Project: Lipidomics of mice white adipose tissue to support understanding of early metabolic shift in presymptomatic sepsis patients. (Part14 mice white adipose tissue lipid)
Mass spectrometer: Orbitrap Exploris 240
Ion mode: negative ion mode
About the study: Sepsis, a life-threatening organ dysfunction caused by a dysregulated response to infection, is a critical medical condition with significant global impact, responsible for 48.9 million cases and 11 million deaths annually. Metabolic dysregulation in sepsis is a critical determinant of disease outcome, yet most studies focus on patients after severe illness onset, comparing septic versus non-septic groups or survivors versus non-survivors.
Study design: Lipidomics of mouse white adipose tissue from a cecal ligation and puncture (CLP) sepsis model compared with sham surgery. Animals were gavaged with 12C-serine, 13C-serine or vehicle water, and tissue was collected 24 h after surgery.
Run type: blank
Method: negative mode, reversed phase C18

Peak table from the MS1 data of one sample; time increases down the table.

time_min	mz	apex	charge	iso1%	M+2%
13.78	1223.128	2.5e5	-	-	-
13.78	1191.095	2.0e5	-	-	-
13.78	1241.078	1.9e5	-	-	-
13.78	1338.068	1.6e5	1	101	89
13.78	1209.094	1.5e5	-	-	-
13.78	1353.115	1.1e5	-	-	-
13.79	1039.215	5.1e5	1	95	84
13.79	205.840	2.9e5	-	-	-
13.79	339.200	2.3e5	-	-	-
13.79	879.123	2.2e5	-	-	-
13.79	877.123	2.0e5	-	-	-
13.79	1077.188	1.8e5	1	103	-
13.79	787.074	1.2e5	-	-	-
13.79	1188.153	1.1e5	-	-	-
13.79	300.902	1.1e5	-	-	-
13.80	949.162	7.6e5	1	87	84
13.80	1176.104	4.7e5	1	56	42
13.80	1174.110	3.1e5	1	102	-
13.80	1292.166	2.3e5	-	-	-
13.80	207.837	2.3e5	-	-	-
13.80	1164.080	1.8e5	1	85	-
13.80	221.025	1.7e5	-	-	-
13.80	1184.127	1.6e5	-	-	-
13.80	439.888	1.4e5	-	-	-
13.81	1166.077	2.5e5	1	102	72
13.81	261.892	1.7e5	-	-	-
13.81	229.921	1.3e5	-	-	-
13.81	1248.128	1.2e5	1	97	-
13.82	1323.106	2.0e5	1	97	-
13.82	1075.187	1.4e5	1	94	-
13.83	1172.236	8.1e5	-	-	-
13.83	1144.132	5.8e5	1	74	98
13.83	1101.254	4.0e5	-	-	-
13.83	1103.255	3.8e5	-	-	-
13.83	567.088	3.2e5	-	-	-
13.83	1328.033	2.3e5	1	104	-
13.83	1010.129	2.3e5	-	-	-
13.83	1114.227	2.0e5	-	-	-
13.83	1182.109	1.7e5	1	77	-
13.83	569.086	1.5e5	-	-	-
13.83	1180.107	1.3e5	1	100	-
13.83	365.884	1.1e5	-	-	-
13.83	1407.046	1.1e5	1	117	96
13.83	306.919	1.1e5	-	-	-
13.83	1342.073	1.1e5	-	-	-
13.83	1475.123	1.0e5	-	-	-
13.83	394.891	1.0e5	-	-	-
13.84	1169.237	1.2e6	-	-	-
13.84	1092.222	1.1e6	-	-	-
13.84	1390.003	1.0e6	1	89	72
13.84	1154.168	5.8e5	1	111	98
13.84	1388.004	5.7e5	1	121	-
13.84	1173.225	4.7e5	1	30	-
13.84	461.116	4.4e5	-	-	-
13.84	1330.036	4.3e5	1	61	61
13.84	1096.217	4.0e5	-	-	-
13.84	1148.126	3.0e5	-	-	-
13.84	1379.976	2.9e5	1	127	-
13.84	803.105	2.9e5	1	80	64
13.84	1398.032	2.5e5	1	123	-
13.84	1125.207	2.4e5	1	83	80
13.84	1379.108	2.3e5	1	103	-
13.84	893.156	1.9e5	-	-	-
13.84	1377.975	1.8e5	1	107	-
13.84	1414.081	1.7e5	1	50	-
13.84	371.901	1.6e5	-	-	-
13.84	895.154	1.5e5	-	-	-
13.84	256.955	1.4e5	-	-	-
13.84	1354.116	1.3e5	1	80	-
13.84	1412.076	1.1e5	1	102	-
13.85	1249.216	4.6e5	1	73	51
13.85	1247.219	3.4e5	1	105	-
13.85	1415.161	1.1e5	-	-	-
13.85	1276.091	1.1e5	-	-	-
13.86	215.868	1.4e5	-	-	-
13.86	420.841	1.1e5	-	-	-
13.87	1204.099	3.2e5	1	100	-
13.87	219.845	2.3e5	-	-	-
13.87	1267.141	2.1e5	-	-	-
13.87	221.842	1.6e5	-	-	-
13.87	1304.212	1.5e5	-	-	-
13.87	1186.182	1.3e5	-	-	-
13.87	239.949	1.1e5	-	-	-
13.88	1207.098	3.7e5	1	63	-
13.88	1214.128	3.4e5	1	91	95
13.88	1268.233	3.1e5	-	-	-
13.88	1383.209	1.1e5	1	61	-
13.91	1342.190	5.4e5	-	-	-
13.91	1263.138	4.2e5	-	-	-
13.91	1388.170	3.9e5	-	-	-
13.92	1346.227	1.1e6	1	119	108
13.92	203.074	7.5e5	-	-	-
13.92	1011.199	6.3e5	1	94	105
13.92	1350.219	5.6e5	-	-	-
13.92	1264.143	5.5e5	1	94	-
13.92	815.178	5.2e5	-	-	-
13.92	1364.141	4.7e5	1	78	65
13.92	310.931	4.6e5	-	-	-
13.92	1323.271	3.7e5	-	-	-
13.92	1145.094	3.5e5	-	-	-
13.92	894.155	3.1e5	-	-	-
13.92	1351.172	3.0e5	1	85	97
13.93	951.234	1.1e6	1	94	85
13.93	1273.304	8.9e5	-	-	-
13.93	1037.235	8.9e5	1	101	98
13.93	1026.252	7.0e5	1	94	38
13.93	816.178	5.0e5	-	-	-
13.93	227.493	4.8e5	-	-	-
13.93	1367.148	4.8e5	1	111	-
13.93	1269.222	4.6e5	-	-	-
13.93	1173.229	4.6e5	-	-	-
13.93	201.071	4.4e5	-	-	-
13.93	937.109	4.0e5	-	-	-
13.93	936.111	3.7e5	-	-	-
13.93	1380.212	3.5e5	-	-	-
13.93	877.214	3.3e5	-	-	-
13.93	792.143	2.8e5	-	-	-
13.93	893.156	2.5e5	-	-	-
13.93	294.953	2.1e5	-	-	-
13.94	242.943	7.2e5	-	-	-
13.94	1101.258	7.1e5	1	103	95
13.94	1146.094	6.9e5	1	68	-
13.94	378.918	6.9e5	-	-	-
13.94	1154.186	5.1e5	-	-	-
13.94	1387.169	3.2e5	-	-	-
13.94	1100.272	2.7e5	-	-	-
13.94	1389.170	2.6e5	-	-	-
13.94	729.176	2.3e5	-	-	-
13.94	514.893	2.2e5	-	-	-
13.95	1322.270	6.3e5	-	-	-
13.95	1180.183	6.2e5	-	-	-
13.95	1343.190	2.8e5	-	-	-
13.95	446.905	2.5e5	-	-	-
13.97	671.099	2.3e5	-	-	-
13.97	1415.157	1.3e5	-	-	-
13.98	1278.102	1.1e6	1	113	80
13.98	1192.163	9.0e5	1	115	-
13.98	1277.100	8.5e5	-	-	-
13.98	1184.268	7.8e5	1	85	51
13.98	1202.193	6.1e5	-	-	-
13.98	1183.269	5.7e5	-	-	-
13.98	1184.132	5.3e5	1	104	93
13.98	1182.127	3.7e5	1	71	-
13.98	311.169	3.6e5	-	-	-
13.98	1212.222	2.3e5	1	113	-
13.98	1305.210	1.6e5	-	-	-
13.98	1325.105	1.5e5	-	-	-
13.98	1302.208	1.5e5	1	116	-
13.98	491.359	1.3e5	-	-	-
13.99	1211.101	1.3e5	-	-	-
14.00	352.853	1.1e5	-	-	-
14.01	225.897	1.7e5	-	-	-
14.01	421.226	1.2e5	-	-	-
14.01	1081.243	1.1e5	-	-	-
14.01	880.139	1.1e5	-	-	-
14.03	1120.241	1.1e6	1	52	32
14.03	507.121	1.0e6	1	49	25
14.03	970.191	8.2e5	1	37	-
14.03	1329.041	5.1e5	1	123	-
14.03	995.076	4.1e5	1	69	80
14.03	1340.069	2.4e5	1	93	57
14.03	1320.006	2.3e5	1	74	72
14.03	1338.071	1.6e5	1	115	-
14.03	510.120	1.5e5	-	-	-
14.03	1083.241	1.2e5	1	60	-
14.03	1151.123	1.1e5	-	-	-
14.03	1164.161	1.1e5	-	-	-
14.04	1125.208	7.1e5	1	88	86
14.04	1328.044	3.6e5	-	-	-
14.04	1233.262	3.6e5	1	110	-
14.04	803.105	2.9e5	1	62	-
14.04	1182.107	2.6e5	-	-	-
14.04	1180.107	1.7e5	1	66	-
14.04	1354.110	1.6e5	-	-	-
14.04	1319.146	1.6e5	1	98	89
14.04	1356.111	1.5e5	1	65	86
14.04	1318.011	1.3e5	1	95	-
14.04	1266.065	1.3e5	1	112	-
14.04	1041.225	1.2e5	-	-	-
14.04	420.841	1.1e5	-	-	-
14.04	811.125	1.1e5	-	-	-
14.05	789.144	1.0e6	1	71	63
14.05	637.589	3.3e5	1	42	-
14.05	1290.162	1.1e5	1	100	-
14.06	1205.262	6.7e5	1	119	-
14.06	371.901	1.7e5	-	-	-
14.06	1114.227	1.7e5	-	-	-
14.06	1416.156	1.4e5	-	-	-
14.07	221.025	2.0e5	-	-	-
14.07	215.868	1.9e5	-	-	-
14.07	1292.157	1.4e5	1	55	-
14.07	261.892	1.4e5	-	-	-
14.07	502.137	1.2e5	-	-	-
14.08	720.371	3.4e5	1	35	-
14.08	1413.155	1.6e5	1	98	-
14.08	1382.216	1.2e5	-	-	-
14.08	217.865	1.1e5	-	-	-
14.09	1405.127	1.4e5	-	-	-
14.09	1483.145	1.1e5	1	91	-
14.10	1153.191	1.1e6	1	75	58
